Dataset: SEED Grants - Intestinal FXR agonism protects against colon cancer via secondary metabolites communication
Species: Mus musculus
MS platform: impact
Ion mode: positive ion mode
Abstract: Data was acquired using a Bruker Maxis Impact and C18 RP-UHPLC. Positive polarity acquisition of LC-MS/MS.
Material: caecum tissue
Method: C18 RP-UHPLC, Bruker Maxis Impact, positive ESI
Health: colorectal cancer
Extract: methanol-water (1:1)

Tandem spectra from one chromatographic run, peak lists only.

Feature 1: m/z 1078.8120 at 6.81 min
{"peak_list": [[146.983, 15], [575.509, 8], [576.511, 3], [597.491, 22], [598.492, 11], [599.498, 4], [721.482, 37], [722.486, 12], [723.486, 7], [778.549, 3], [780.560, 100], [781.562, 48], [782.570, 12], [783.574, 3]]}

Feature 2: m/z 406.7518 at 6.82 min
{"peak_list": [[81.071, 17], [86.100, 26], [124.998, 42], [163.015, 87], [167.037, 20], [170.992, 20], [174.986, 22], [183.034, 11], [184.075, 81], [185.022, 25], [187.007, 18], [213.022, 12], [213.038, 11], [215.050, 18], [216.982, 12], [226.050, 13], [262.256, 18], [263.264, 11], [264.265, 11], [274.014, 13], [283.112, 13], [283.263, 13], [309.146, 13], [319.201, 30], [320.197, 10], [331.144, 22], [331.220, 22], [333.153, 38], [334.167, 37], [335.168, 100], [337.205, 99], [338.212, 20], [353.182, 16], [355.213, 17], [356.218, 15], [357.254, 12]]}

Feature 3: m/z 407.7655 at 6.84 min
{"peak_list": [[86.099, 27], [98.990, 12], [125.001, 56], [141.002, 19], [141.070, 12], [146.977, 11], [163.015, 68], [171.008, 11], [172.991, 11], [181.024, 15], [184.073, 89], [185.010, 9], [188.925, 9], [203.050, 11], [209.010, 10], [216.980, 16], [217.015, 13], [239.238, 12], [248.059, 9], [255.070, 14], [256.006, 10], [262.256, 15], [283.114, 10], [319.195, 33], [331.136, 27], [331.221, 17], [333.164, 13], [334.171, 21], [335.170, 36], [337.206, 100], [338.210, 15], [347.198, 9], [351.165, 27], [352.180, 22], [353.189, 11], [355.220, 22]]}

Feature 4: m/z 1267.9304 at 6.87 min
{"peak_list": [[104.108, 5], [184.074, 100], [185.077, 6], [492.350, 3], [508.379, 10], [509.382, 4], [510.359, 46], [511.361, 10], [524.378, 2], [758.574, 39], [759.578, 18], [760.584, 6], [780.560, 3], [1265.939, 3], [1267.931, 18]]}

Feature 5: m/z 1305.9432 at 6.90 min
{"peak_list": [[104.108, 4], [184.074, 100], [185.077, 6], [530.366, 2], [548.374, 37], [549.379, 12], [550.380, 2], [562.393, 2], [721.479, 2], [758.576, 29], [759.579, 19], [760.586, 6], [780.556, 9], [781.567, 5], [1305.948, 13]]}

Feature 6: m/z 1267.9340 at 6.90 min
{"peak_list": [[104.108, 7], [105.072, 2], [105.114, 2], [129.102, 2], [146.982, 4], [184.074, 100], [185.080, 9], [185.119, 2], [200.153, 2], [258.140, 2], [508.384, 48], [509.378, 15], [510.360, 19], [511.364, 9], [512.346, 3], [575.499, 3], [576.499, 3], [597.490, 4], [598.499, 4], [721.485, 5], [722.481, 3], [758.574, 42], [758.687, 2], [759.579, 15], [760.577, 5], [780.550, 16], [781.566, 9], [782.566, 3], [1265.950, 16], [1267.943, 18]]}

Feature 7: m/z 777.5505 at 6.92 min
{"peak_list": [[86.098, 3], [95.088, 2], [109.103, 2], [123.119, 3], [146.982, 64], [164.993, 4], [184.073, 100], [185.077, 6], [239.233, 2], [263.235, 3], [441.243, 2], [443.260, 5], [465.243, 6], [478.333, 17], [479.339, 3], [490.290, 2], [502.333, 20], [503.337, 8], [504.355, 3], [524.316, 3], [573.496, 2], [575.506, 46], [576.510, 10], [595.473, 5], [596.476, 3], [597.490, 79], [598.492, 15], [649.434, 2], [650.427, 3], [719.468, 3], [721.483, 63], [722.488, 14], [737.453, 2], [777.552, 5]]}

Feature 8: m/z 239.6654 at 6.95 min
{"peak_list": [[106.066, 8], [129.057, 11], [135.060, 8], [137.071, 9], [143.071, 22], [151.088, 7], [157.092, 9], [167.074, 28], [168.079, 16], [173.074, 14], [174.082, 30], [175.086, 14], [181.090, 31], [182.090, 26], [189.098, 28], [190.105, 11], [196.107, 39], [203.114, 26], [204.120, 100], [218.135, 89], [230.099, 23]]}

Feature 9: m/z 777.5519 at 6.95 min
{"peak_list": [[86.099, 5], [146.983, 72], [163.015, 2], [164.992, 7], [184.074, 100], [185.078, 5], [239.239, 4], [263.241, 2], [441.238, 2], [443.261, 3], [465.240, 6], [478.334, 23], [479.334, 4], [502.333, 23], [503.337, 6], [504.350, 2], [573.491, 3], [575.509, 48], [576.512, 10], [595.478, 3], [597.490, 84], [598.492, 21], [719.464, 4], [721.484, 69], [722.488, 16], [737.456, 3], [777.553, 6]]}

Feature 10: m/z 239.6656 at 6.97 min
{"peak_list": [[123.056, 7], [129.058, 15], [135.058, 11], [136.065, 7], [137.048, 9], [142.066, 9], [143.074, 26], [151.087, 14], [165.105, 10], [167.074, 37], [168.079, 16], [173.073, 11], [174.080, 24], [175.086, 18], [181.090, 27], [182.090, 27], [188.095, 8], [189.097, 25], [190.104, 13], [195.103, 9], [196.105, 38], [203.114, 19], [204.120, 100], [218.135, 79], [230.097, 19]]}

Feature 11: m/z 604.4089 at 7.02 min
{"peak_list": [[103.041, 100], [109.104, 7], [123.076, 7], [125.001, 8], [129.101, 11], [131.072, 23], [133.087, 22], [135.079, 12], [147.081, 24], [149.097, 8], [155.012, 14], [165.096, 15], [173.024, 7], [175.099, 14], [177.126, 6], [184.074, 64], [192.096, 8], [208.146, 7], [209.118, 23], [225.009, 7], [235.116, 10], [238.145, 8], [247.208, 59], [261.038, 10], [267.264, 16], [285.285, 7], [291.235, 61], [292.235, 12], [297.161, 9], [306.255, 8], [341.306, 90], [342.307, 58], [343.313, 10], [461.239, 13], [583.337, 6], [587.373, 8]]}

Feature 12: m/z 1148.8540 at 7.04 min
{"peak_list": [[146.983, 15], [184.075, 100], [185.075, 7], [502.335, 4], [575.506, 3], [597.488, 10], [598.494, 6], [721.487, 15], [722.481, 8], [723.481, 3], [758.578, 31], [759.576, 16], [760.589, 8], [772.581, 2], [780.556, 56], [781.564, 24], [782.561, 13], [783.577, 2]]}

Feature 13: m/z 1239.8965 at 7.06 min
{"peak_list": [[184.074, 100], [185.078, 5], [758.575, 55], [759.578, 24], [760.586, 8]]}

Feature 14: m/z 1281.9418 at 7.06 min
{"peak_list": [[184.074, 100], [185.077, 5], [524.375, 27], [525.378, 8], [758.576, 32], [759.579, 14], [760.586, 4], [1281.943, 19]]}

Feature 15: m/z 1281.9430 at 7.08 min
{"peak_list": [[184.074, 100], [185.078, 5], [524.375, 26], [525.379, 6], [758.576, 30], [759.579, 13], [760.586, 5], [1281.945, 17]]}

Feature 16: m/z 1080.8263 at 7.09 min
{"peak_list": [[146.983, 12], [575.508, 5], [576.510, 2], [597.490, 17], [598.492, 5], [721.484, 31], [722.486, 12], [723.497, 3], [780.557, 100], [781.560, 38], [782.568, 14], [783.572, 3]]}

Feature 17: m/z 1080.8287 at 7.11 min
{"peak_list": [[86.097, 2], [146.982, 18], [164.996, 4], [184.073, 6], [210.128, 2], [211.138, 2], [546.359, 3], [575.510, 7], [576.512, 4], [597.489, 24], [598.489, 9], [599.494, 2], [721.484, 34], [722.489, 16], [723.495, 6], [778.543, 4], [780.557, 100], [781.564, 35], [782.570, 15], [783.578, 3]]}

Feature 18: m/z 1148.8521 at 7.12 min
{"peak_list": [[86.097, 2], [146.982, 9], [184.074, 100], [185.076, 4], [502.344, 2], [575.507, 7], [597.490, 12], [598.497, 5], [721.483, 15], [722.491, 10], [723.494, 4], [758.574, 27], [759.579, 16], [760.580, 6], [780.560, 57], [781.560, 26], [782.565, 9], [783.571, 3]]}

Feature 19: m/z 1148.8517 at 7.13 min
{"peak_list": [[146.982, 8], [184.074, 100], [185.078, 7], [575.502, 3], [576.509, 2], [597.496, 14], [598.489, 5], [599.490, 3], [721.485, 23], [722.485, 10], [723.501, 3], [758.578, 30], [759.584, 10], [760.585, 6], [780.559, 58], [781.561, 33], [782.566, 9], [783.573, 3]]}

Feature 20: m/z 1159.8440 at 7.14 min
{"peak_list": [[146.982, 14], [184.075, 25], [198.090, 4], [478.333, 12], [479.337, 3], [490.294, 3], [502.335, 23], [503.333, 4], [575.506, 16], [576.513, 6], [597.494, 29], [598.495, 15], [599.499, 5], [721.486, 35], [722.484, 14], [723.496, 5], [758.575, 6], [759.597, 4], [760.590, 3], [772.591, 3], [777.549, 6], [778.051, 5], [778.550, 8], [779.555, 3], [780.559, 100], [781.562, 39], [782.568, 21], [783.576, 4], [784.582, 2], [808.585, 4], [898.167, 2], [1053.770, 2], [1156.328, 10], [1156.830, 7], [1157.337, 17], [1157.839, 12]]}

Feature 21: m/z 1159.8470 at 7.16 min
{"peak_list": [[86.097, 6], [146.986, 9], [184.074, 29], [419.259, 4], [478.335, 8], [479.343, 3], [502.331, 12], [503.344, 7], [524.377, 4], [575.503, 13], [576.507, 7], [597.492, 19], [598.494, 14], [599.494, 5], [721.486, 33], [722.479, 14], [722.544, 3], [723.505, 5], [758.576, 5], [759.573, 5], [772.605, 3], [777.555, 8], [778.048, 11], [778.549, 8], [779.548, 4], [780.557, 100], [781.561, 57], [782.575, 12], [783.561, 6], [784.608, 3], [808.593, 4], [1156.349, 7], [1156.836, 16], [1157.335, 8], [1157.846, 7], [1158.343, 4]]}

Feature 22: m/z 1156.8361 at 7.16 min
{"peak_list": [[104.106, 21], [125.000, 11], [146.981, 35], [184.075, 94], [186.079, 8], [352.651, 7], [478.339, 29], [502.331, 41], [502.386, 7], [503.337, 8], [509.307, 9], [524.379, 16], [525.376, 8], [546.359, 37], [547.358, 7], [575.517, 11], [597.490, 23], [598.490, 17], [599.494, 9], [626.697, 7], [721.480, 45], [722.488, 12], [723.514, 9], [724.500, 9], [758.573, 19], [760.587, 7], [774.595, 8], [777.546, 14], [777.641, 7], [778.055, 19], [778.542, 17], [780.558, 100], [781.559, 43], [782.576, 16], [783.565, 9], [1156.838, 31]]}

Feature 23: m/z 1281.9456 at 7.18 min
{"peak_list": [[104.109, 4], [184.074, 100], [185.077, 5], [506.366, 3], [524.376, 56], [525.379, 15], [526.382, 2], [758.577, 51], [759.580, 22], [760.586, 7], [1281.945, 32]]}

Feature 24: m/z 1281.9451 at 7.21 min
{"peak_list": [[104.108, 4], [184.074, 100], [185.077, 6], [506.365, 3], [524.375, 55], [525.379, 15], [526.380, 2], [758.576, 49], [759.579, 22], [760.585, 6], [1281.944, 29]]}

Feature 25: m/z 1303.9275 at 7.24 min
{"peak_list": [[104.108, 19], [146.980, 16], [184.072, 50], [185.078, 5], [198.092, 6], [366.139, 3], [487.280, 18], [524.377, 12], [525.374, 5], [546.356, 67], [547.361, 20], [575.508, 11], [576.514, 5], [597.488, 20], [598.484, 10], [599.502, 7], [660.456, 4], [721.489, 18], [722.486, 8], [725.582, 3], [758.579, 7], [759.583, 4], [772.574, 3], [778.555, 3], [780.446, 3], [780.556, 100], [781.559, 56], [782.566, 12], [783.574, 4], [785.599, 4], [817.836, 4], [861.681, 3], [1300.917, 4], [1301.437, 7], [1301.970, 3], [1303.933, 25]]}

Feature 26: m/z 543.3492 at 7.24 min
{"peak_list": [[87.102, 2], [104.107, 27], [146.983, 11], [184.075, 6], [213.149, 2], [221.140, 3], [319.193, 3], [337.210, 3], [341.307, 19], [375.199, 3], [478.331, 9], [487.282, 100], [488.286, 13]]}

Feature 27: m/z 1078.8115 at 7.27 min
{"peak_list": [[123.119, 9], [135.114, 7], [146.984, 30], [168.069, 4], [184.074, 15], [263.231, 4], [273.164, 3], [284.262, 5], [294.107, 3], [314.270, 3], [478.332, 10], [502.334, 11], [502.388, 4], [525.384, 4], [546.353, 7], [575.506, 12], [577.514, 3], [597.486, 29], [598.518, 9], [599.492, 6], [721.487, 56], [722.488, 28], [723.521, 4], [732.427, 4], [758.564, 5], [760.614, 7], [777.537, 3], [780.557, 100], [781.561, 62], [782.572, 15], [783.573, 7], [783.683, 3], [791.353, 3], [850.494, 4], [875.587, 3]]}

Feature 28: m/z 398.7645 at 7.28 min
{"peak_list": [[125.000, 7], [163.016, 16], [165.008, 4], [181.027, 3], [184.075, 10], [198.976, 2], [216.978, 3], [283.262, 2], [295.196, 3], [296.294, 6], [313.204, 5], [315.212, 3], [319.196, 32], [320.199, 5], [331.215, 15], [332.220, 2], [337.206, 100], [338.211, 22], [339.217, 4], [341.205, 2], [349.229, 4], [355.216, 26], [356.225, 3]]}

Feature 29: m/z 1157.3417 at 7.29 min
{"peak_list": [[86.097, 4], [146.982, 11], [184.074, 20], [198.089, 8], [465.236, 5], [478.336, 16], [479.354, 3], [490.299, 5], [502.333, 20], [503.337, 4], [575.508, 12], [576.514, 4], [577.532, 4], [597.491, 18], [598.491, 9], [649.431, 6], [649.930, 4], [650.431, 3], [721.483, 36], [722.488, 15], [723.498, 4], [758.580, 8], [759.584, 7], [772.599, 3], [777.551, 12], [778.052, 18], [778.548, 14], [779.059, 6], [779.541, 4], [780.558, 100], [781.559, 46], [782.567, 21], [783.570, 6], [1052.769, 3], [1076.771, 3], [1157.335, 20]]}

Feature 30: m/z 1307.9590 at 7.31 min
{"peak_list": [[104.108, 7], [184.074, 100], [185.077, 6], [532.383, 3], [550.391, 52], [551.393, 14], [552.398, 3], [758.575, 42], [759.579, 21], [760.585, 5], [1307.961, 21]]}
